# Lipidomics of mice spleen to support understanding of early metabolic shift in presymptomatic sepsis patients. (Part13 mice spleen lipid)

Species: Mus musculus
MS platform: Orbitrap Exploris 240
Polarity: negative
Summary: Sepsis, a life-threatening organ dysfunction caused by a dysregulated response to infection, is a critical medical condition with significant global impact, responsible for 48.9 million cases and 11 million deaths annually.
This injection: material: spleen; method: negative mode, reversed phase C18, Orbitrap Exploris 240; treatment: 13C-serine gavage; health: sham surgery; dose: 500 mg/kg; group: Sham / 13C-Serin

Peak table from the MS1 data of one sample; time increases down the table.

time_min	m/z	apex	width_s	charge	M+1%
9.00	271.921	1.7e5	43	-	-
9.02	494.105	3.0e5	15	-	-
9.02	229.874	2.6e5	77	-	-
9.05	1006.123	8.6e5	9	1	100
9.05	996.084	4.8e5	13	1	87
9.05	977.172	4.3e5	7	1	88
9.05	843.583	1.6e5	10	1	37
9.06	788.581	8.8e5	12	1	49
9.06	970.203	8.4e5	7	1	87
9.06	933.204	2.5e5	8	1	86
9.07	1021.199	1.5e6	7	1	82
9.07	943.184	1.0e6	7	1	88
9.07	461.116	4.1e5	11	1	43
9.07	655.068	2.3e5	9	1	56
9.07	745.118	1.9e5	6	-	-
9.08	889.197	5.4e5	9	1	79
9.08	667.141	3.7e5	11	1	65
9.08	863.162	3.1e5	9	1	69
9.08	981.116	3.0e5	12	1	90
9.08	746.117	1.8e5	10	-	-
9.09	203.087	2.5e5	18	-	-
9.10	752.523	5.7e5	10	1	55
9.10	732.105	1.6e5	9	1	46
9.12	1028.159	1.0e6	13	1	59
9.12	202.079	8.5e5	21	-	-
9.12	790.539	5.9e5	9	-	-
9.12	1031.157	1.8e5	10	-	-
9.12	507.121	1.6e5	12	-	-
9.13	801.126	4.6e5	9	-	-
9.13	935.112	2.2e5	9	1	76
9.13	984.115	2.0e5	8	-	-
9.14	953.122	1.3e6	10	-	-
9.14	954.122	1.3e6	10	1	83
9.14	1071.167	3.9e5	12	1	100
9.14	802.127	3.9e5	8	1	73
9.14	954.228	2.1e5	24	-	-
9.14	969.486	2.1e5	12	1	63
9.14	983.536	2.1e5	11	1	61
9.14	1044.175	1.7e5	10	-	-
9.15	862.519	3.1e5	12	1	61
9.15	791.542	2.8e5	10	1	36
9.15	1038.476	2.7e5	13	-	-
9.15	837.522	1.6e5	9	-	-
9.16	816.515	3.9e5	15	1	50
9.16	766.539	2.2e5	12	-	-
9.16	930.505	1.7e5	11	1	50
9.17	908.517	1.3e6	12	1	49
9.17	768.531	8.0e5	12	1	47
9.17	914.533	5.5e5	12	1	46
9.17	977.508	3.4e5	13	1	30
9.17	795.550	3.2e5	13	-	-
9.17	1483.094	2.2e5	10	1	37
9.17	804.125	1.6e5	8	-	-
9.18	830.522	3.8e5	11	1	57
9.18	898.492	1.9e5	12	-	-
9.19	781.569	8.9e5	11	1	18
9.19	878.486	2.5e5	16	-	-
9.19	892.540	2.3e5	11	1	57
9.19	1043.176	2.0e5	11	-	-
9.19	1045.174	1.7e5	10	1	70
9.19	1106.463	1.6e5	14	-	-
9.20	221.025	8.1e5	38	1	8
9.20	1044.492	2.1e5	13	1	52
9.20	1482.090	2.1e5	8	-	-
9.20	1037.475	2.0e5	12	-	-
9.21	976.505	6.1e5	12	-	-
9.21	836.518	3.0e5	12	-	-
9.22	814.596	4.5e5	12	-	-
9.23	881.608	1.7e5	20	-	-
9.26	493.242	5.1e5	43	-	-
9.27	256.955	7.7e5	79	-	-
9.27	815.599	2.5e5	11	1	29
9.28	210.950	9.1e5	77	-	-
9.28	923.149	1.6e5	7	-	-
9.32	231.917	2.1e5	16	-	-
9.32	227.894	1.7e5	14	-	-
9.34	252.997	1.6e5	47	-	-
9.37	299.002	3.8e5	78	-	-
9.40	204.974	1.7e5	71	-	-
9.41	346.018	2.3e5	44	-	-
9.41	877.214	2.0e5	26	1	85
9.43	1132.479	1.7e5	14	1	55
9.43	918.555	1.5e5	14	-	-
9.44	698.513	8.3e5	10	1	44
9.44	724.528	6.5e5	12	1	43
9.44	1089.125	5.9e5	10	1	51
9.44	1200.120	1.7e5	10	1	90
9.45	1085.128	1.3e6	10	1	99
9.45	934.533	8.3e5	14	1	61
9.45	794.547	5.5e5	14	-	-
9.45	941.553	2.5e5	14	1	29
9.46	821.565	2.5e5	14	1	45
9.46	1070.508	2.3e5	13	-	-
9.46	995.502	1.8e5	14	-	-
9.47	856.537	3.0e5	14	1	51
9.48	1088.127	9.8e5	10	-	-
9.48	940.549	4.3e5	14	-	-
9.48	796.547	2.6e5	14	-	-
9.48	888.536	2.2e5	14	-	-
9.48	1064.492	2.2e5	12	1	48
